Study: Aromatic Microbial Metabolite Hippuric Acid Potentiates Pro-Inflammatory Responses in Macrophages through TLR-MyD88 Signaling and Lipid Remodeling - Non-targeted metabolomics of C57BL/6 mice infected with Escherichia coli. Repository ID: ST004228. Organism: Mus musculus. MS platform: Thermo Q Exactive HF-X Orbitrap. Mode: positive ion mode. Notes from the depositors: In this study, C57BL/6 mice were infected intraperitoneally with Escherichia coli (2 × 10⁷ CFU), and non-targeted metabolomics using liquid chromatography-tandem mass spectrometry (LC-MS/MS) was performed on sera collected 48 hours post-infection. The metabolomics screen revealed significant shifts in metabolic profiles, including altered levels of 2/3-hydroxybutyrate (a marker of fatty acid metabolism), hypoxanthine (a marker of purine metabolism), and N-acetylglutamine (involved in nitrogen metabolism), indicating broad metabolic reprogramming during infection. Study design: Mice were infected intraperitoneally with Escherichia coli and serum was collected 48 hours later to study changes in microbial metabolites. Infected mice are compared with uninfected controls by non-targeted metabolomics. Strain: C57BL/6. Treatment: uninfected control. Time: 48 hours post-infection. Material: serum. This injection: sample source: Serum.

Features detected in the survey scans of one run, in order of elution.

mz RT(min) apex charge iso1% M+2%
158.082 12.92 3.3e5 - - -
59.061 12.94 5.8e6 - - -
246.182 12.94 5.6e6 1 11 -
137.071 12.94 2.4e6 - - -
194.085 12.96 6.8e6 - - -
189.135 12.96 2.4e6 1 8 -
130.087 12.96 1.9e6 1 5 -
84.081 12.96 7.8e5 - - -
212.091 12.97 5.3e5 - - -
176.967 12.97 3.9e5 - - -
253.024 13.01 5.1e5 - - -
170.093 13.03 4.1e6 - - -
198.954 13.03 3.1e6 - - -
118.087 13.05 6.2e6 - - -
61.040 13.05 1.7e6 - - -
394.892 13.05 6.3e5 - - -
194.085 13.11 6.7e6 - - -
109.102 13.11 9.8e5 - - -
212.090 13.11 5.8e5 - - -
198.954 13.12 3.2e6 - - -
260.172 13.14 3.2e6 1 11 -
374.918 13.14 1.5e6 - - -
149.024 13.18 6.8e6 - - -
194.085 13.18 6.6e6 - - -
176.976 13.18 3.7e5 - - -
172.134 13.20 2.6e6 - - -
61.040 13.20 1.9e6 - - -
212.090 13.20 5.2e5 - - -
176.967 13.20 4.6e5 - - -
124.087 13.20 3.7e5 - - -
59.061 13.22 5.2e6 - - -
172.134 13.28 2.5e6 - - -
59.061 13.29 5.5e6 - - -
84.081 13.45 5.8e6 - - -
172.134 13.45 2.5e6 - - -
171.113 13.46 4.6e6 - - -
157.081 13.46 3.3e6 - - -
118.080 13.46 1.4e6 - - -
95.061 13.46 5.6e5 - - -
190.108 13.48 1.7e6 - - -
176.968 13.48 4.9e5 - - -
164.085 13.48 4.4e5 - - -
234.078 13.48 3.8e5 - - -
149.024 13.50 6.8e6 - - -
118.087 13.50 6.2e6 - - -
174.124 13.50 4.4e5 - - -
152.129 13.52 2.0e6 - - -
147.109 13.52 5.8e5 - - -
112.076 13.52 3.3e5 - - -
171.113 13.54 4.9e6 - - -
83.061 13.54 1.0e6 - - -
112.087 13.54 8.6e5 - - -
212.103 13.54 6.3e5 - - -
345.059 13.54 4.9e5 - - -
147.099 13.54 3.9e5 - - -
59.061 13.56 5.5e6 - - -
151.097 13.56 1.4e6 1 8 -
129.103 13.56 1.3e6 - - -
90.095 13.56 9.7e5 - - -
157.074 13.56 5.7e5 - - -
239.107 13.56 5.5e5 - - -
675.006 13.56 4.8e5 - - -
156.081 13.56 4.1e5 - - -
102.092 13.56 4.1e5 - - -
169.095 13.56 4.1e5 - - -
155.128 13.58 6.1e6 - - -
499.042 13.58 2.2e6 1 10 4
358.201 13.58 1.9e6 1 14 6
323.077 13.58 1.6e6 1 8 -
137.104 13.58 1.3e6 - - -
154.124 13.58 3.2e5 - - -
135.102 13.60 5.6e6 - - -
217.108 13.60 2.4e6 - - -
111.075 13.60 5.2e5 - - -
521.024 13.60 3.7e5 - - -
149.024 13.61 6.8e6 - - -
212.102 13.61 7.2e5 - - -
176.976 13.61 3.4e5 - - -
155.127 13.65 5.8e6 - - -
160.072 13.65 4.6e5 - - -
89.079 13.67 3.4e5 - - -
114.092 13.75 4.5e6 - - -
178.106 13.75 2.5e6 - - -
195.123 13.77 1.1e6 - - -
118.087 13.78 6.6e6 - - -
59.061 13.78 5.8e6 - - -
171.113 13.78 4.6e6 - - -
172.134 13.78 2.6e6 1 11 -
61.040 13.78 2.1e6 - - -
160.072 13.78 5.4e5 - - -
192.090 13.78 3.5e5 - - -
162.083 13.78 3.3e5 - - -
91.055 13.80 1.5e6 1 9 -
91.055 13.86 1.7e6 - - -
160.079 13.86 3.3e5 - - -
161.097 13.86 3.2e5 - - -
212.091 13.88 5.6e5 - - -
148.076 13.88 3.5e5 - - -
114.092 13.92 4.6e6 - - -
158.961 13.92 1.0e6 - - -
59.061 13.95 5.7e6 - - -
88.076 13.95 5.3e6 - - -
388.191 13.95 8.3e5 1 19 -
116.071 13.97 2.8e6 1 7 -
176.967 13.99 3.9e5 - - -
130.098 14.01 3.2e6 1 4 -
175.124 14.01 2.3e6 - - -
158.093 14.01 2.3e6 1 8 7
386.208 14.01 2.1e6 1 16 -
175.138 14.01 9.5e5 - - -
175.102 14.01 5.5e5 - - -
175.107 14.01 4.5e5 - - -
175.130 14.01 3.8e5 - - -
176.976 14.01 3.2e5 - - -
135.102 14.03 5.6e6 - - -
176.117 14.03 4.4e6 - - -
176.125 14.03 7.4e5 - - -
175.126 14.03 5.9e5 - - -
184.131 14.03 4.1e5 - - -
391.285 14.03 3.4e5 - - -
175.115 14.05 2.3e6 - - -
184.124 14.05 1.4e6 - - -
175.133 14.05 4.6e5 - - -
175.099 14.05 3.9e5 - - -
175.101 14.07 7.1e5 - - -
160.080 14.09 3.1e5 - - -
189.135 14.12 9.1e5 1 8 -
176.968 14.14 4.3e5 - - -
195.123 14.16 1.1e6 - - -
369.962 14.16 4.4e5 - - -
353.939 14.20 3.5e5 - - -
161.080 14.22 3.2e6 - - -
212.091 14.27 4.9e5 - - -
254.949 14.27 4.7e5 - - -
73.065 14.29 3.5e5 - - -
194.085 14.31 7.0e6 - - -
59.061 14.33 6.2e6 - - -
172.134 14.33 2.5e6 - - -
61.040 14.33 1.7e6 - - -
110.072 14.35 2.3e6 - - -
198.954 14.39 3.4e6 - - -
528.900 14.39 2.1e6 - - -
88.076 14.41 5.1e6 - - -
239.140 14.43 4.2e6 - - -
193.134 14.43 4.1e5 - - -
194.085 14.44 6.8e6 - - -
118.087 14.44 6.2e6 - - -
171.113 14.44 4.6e6 - - -
217.108 14.46 2.6e6 - - -
212.090 14.46 6.3e5 - - -
59.061 14.54 6.7e6 - - -
212.090 14.60 6.2e5 - - -
61.040 14.61 1.8e6 - - -
276.196 14.65 8.1e5 - - -
173.081 14.65 8.1e5 - - -
394.892 14.65 6.0e5 - - -
114.092 14.67 4.8e6 - - -
172.134 14.67 2.6e6 - - -
109.102 14.67 9.3e5 - - -
552.846 14.67 8.2e5 - - -
411.919 14.67 3.2e5 - - -
198.954 14.71 3.5e6 - - -
123.041 14.71 1.2e6 - - -
176.968 14.73 3.3e5 - - -
172.134 14.77 2.3e6 - - -
415.932 14.82 3.7e5 1 15 21
194.085 14.84 6.9e6 - - -
155.107 14.84 4.7e5 - - -
61.040 14.86 2.0e6 - - -
198.954 14.90 3.4e6 - - -
704.865 14.90 5.1e5 - - -
194.085 14.94 6.9e6 - - -
239.140 14.94 4.2e6 - - -
158.961 14.94 9.3e5 - - -
118.087 14.95 6.2e6 - - -
88.076 14.95 5.0e6 - - -
172.134 14.95 2.5e6 - - -
59.061 14.97 6.4e6 - - -
135.102 14.97 5.4e6 - - -
152.129 14.97 1.9e6 - - -
550.870 14.97 6.0e5 - - -
123.085 14.97 3.3e5 - - -
59.061 15.03 5.0e6 - - -
376.894 15.03 3.2e5 - - -
172.134 15.09 2.4e6 - - -
172.134 15.14 2.5e6 - - -
212.090 15.14 6.1e5 - - -
176.967 15.14 3.5e5 - - -
194.085 15.16 6.9e6 - - -
88.076 15.16 5.0e6 - - -
59.061 15.16 4.5e6 - - -
135.102 15.18 5.2e6 - - -
176.968 15.18 4.1e5 - - -
198.954 15.26 3.9e6 - - -
158.961 15.26 1.0e6 - - -
212.090 15.31 5.9e5 - - -
171.113 15.33 4.7e6 - - -
118.087 15.39 5.8e6 - - -
176.968 15.43 4.0e5 - - -
217.108 15.45 2.6e6 - - -
